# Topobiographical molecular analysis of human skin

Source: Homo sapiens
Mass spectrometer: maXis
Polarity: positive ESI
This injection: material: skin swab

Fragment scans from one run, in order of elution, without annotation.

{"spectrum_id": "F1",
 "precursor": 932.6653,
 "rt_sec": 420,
 "peaks": [[105.066,10],[117.095,10],[155.068,10],[213.192,9],[220.210,8],[225.170,9],[263.244,9],[269.196,9],[281.246,100],[282.252,34],[313.180,8],[371.272,9],[487.287,10],[697.456,10],[749.561,11],[902.570,9],[915.631,15],[928.628,9]]}

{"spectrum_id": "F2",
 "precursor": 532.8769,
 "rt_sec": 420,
 "peaks": [[133.085,19],[221.147,12],[269.247,60],[270.250,25],[281.249,100],[282.251,28],[326.280,17],[385.796,13],[413.324,13],[499.293,15],[521.328,16],[524.348,13],[526.872,52],[527.369,22],[527.855,20],[529.851,20],[530.336,16],[530.829,31]]}

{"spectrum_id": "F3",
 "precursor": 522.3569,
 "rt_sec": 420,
 "peaks": [[121.099,8],[133.087,17],[137.136,9],[177.110,7],[213.183,10],[219.209,11],[281.247,100],[282.253,39],[510.855,16],[511.358,42],[511.859,9],[513.335,35],[513.834,27],[514.340,17],[519.368,43],[519.873,51],[520.373,29],[522.349,50]]}

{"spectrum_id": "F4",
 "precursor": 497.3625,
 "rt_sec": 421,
 "peaks": [[107.084,7],[121.101,9],[133.086,18],[177.113,8],[219.213,8],[237.222,6],[269.248,12],[276.154,6],[281.248,100],[282.253,25],[488.842,56],[489.346,29],[489.849,10],[490.348,7],[491.323,41],[491.820,18],[492.322,8],[497.358,70]]}

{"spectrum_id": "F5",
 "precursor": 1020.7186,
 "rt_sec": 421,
 "peaks": [[95.080,6],[117.091,7],[121.103,6],[135.118,6],[185.138,7],[213.189,6],[237.219,7],[253.096,6],[281.248,21],[282.254,14],[406.089,6],[507.877,7],[537.293,7],[805.371,7],[937.616,9],[984.894,8],[1003.679,15],[1020.705,100]]}

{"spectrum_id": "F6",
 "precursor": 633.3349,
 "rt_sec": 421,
 "peaks": [[133.088,100],[142.940,34],[177.108,35],[235.809,37],[243.120,46],[285.283,54],[289.175,43],[317.704,35],[329.303,52],[362.745,38],[388.096,35],[421.248,37],[513.376,71],[514.382,38],[525.330,37],[553.439,35],[569.443,45],[631.453,58]]}

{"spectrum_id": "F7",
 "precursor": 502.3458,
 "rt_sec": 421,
 "peaks": [[95.087,6],[133.087,9],[135.119,9],[219.213,7],[221.139,6],[269.248,17],[276.153,12],[281.248,85],[282.251,18],[393.210,6],[491.319,55],[491.823,36],[492.319,13],[492.830,10],[499.302,8],[499.836,100],[500.335,68],[500.841,35]]}

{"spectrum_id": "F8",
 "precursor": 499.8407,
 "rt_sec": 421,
 "peaks": [[121.101,7],[133.082,6],[177.111,6],[219.213,5],[237.221,8],[269.248,6],[281.247,86],[282.250,17],[370.736,6],[371.236,6],[488.843,45],[489.344,24],[489.846,15],[491.322,39],[491.821,20],[497.359,31],[497.859,24],[499.834,100]]}

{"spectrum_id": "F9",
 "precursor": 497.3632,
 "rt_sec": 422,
 "peaks": [[133.086,26],[144.077,14],[219.214,16],[237.220,18],[254.147,12],[269.246,44],[270.251,23],[281.247,100],[282.251,20],[485.312,13],[485.824,12],[488.843,85],[489.345,53],[489.845,12],[491.322,72],[491.822,29],[494.335,26],[497.357,76]]}

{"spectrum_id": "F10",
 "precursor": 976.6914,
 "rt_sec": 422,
 "peaks": [[99.044,7],[109.104,4],[113.058,4],[121.100,4],[123.117,6],[135.119,5],[137.133,4],[177.164,4],[185.148,4],[213.187,9],[237.221,5],[281.246,29],[293.042,4],[301.198,4],[959.640,9],[960.660,6],[972.643,4],[976.679,100]]}

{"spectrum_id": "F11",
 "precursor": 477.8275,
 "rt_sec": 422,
 "peaks": [[121.099,7],[133.086,9],[219.213,14],[237.222,10],[254.143,7],[281.247,100],[282.252,21],[283.257,8],[298.169,7],[351.201,9],[466.832,22],[467.336,28],[469.309,37],[469.808,30],[470.308,12],[475.343,18],[475.843,14],[477.823,68]]}

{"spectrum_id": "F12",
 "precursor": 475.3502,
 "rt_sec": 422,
 "peaks": [[95.086,7],[133.088,10],[135.117,9],[237.220,17],[254.146,8],[269.248,22],[270.250,8],[276.158,10],[281.247,100],[282.249,17],[351.202,8],[466.831,51],[467.335,24],[467.835,15],[469.308,37],[469.810,21],[470.305,9],[475.347,40]]}
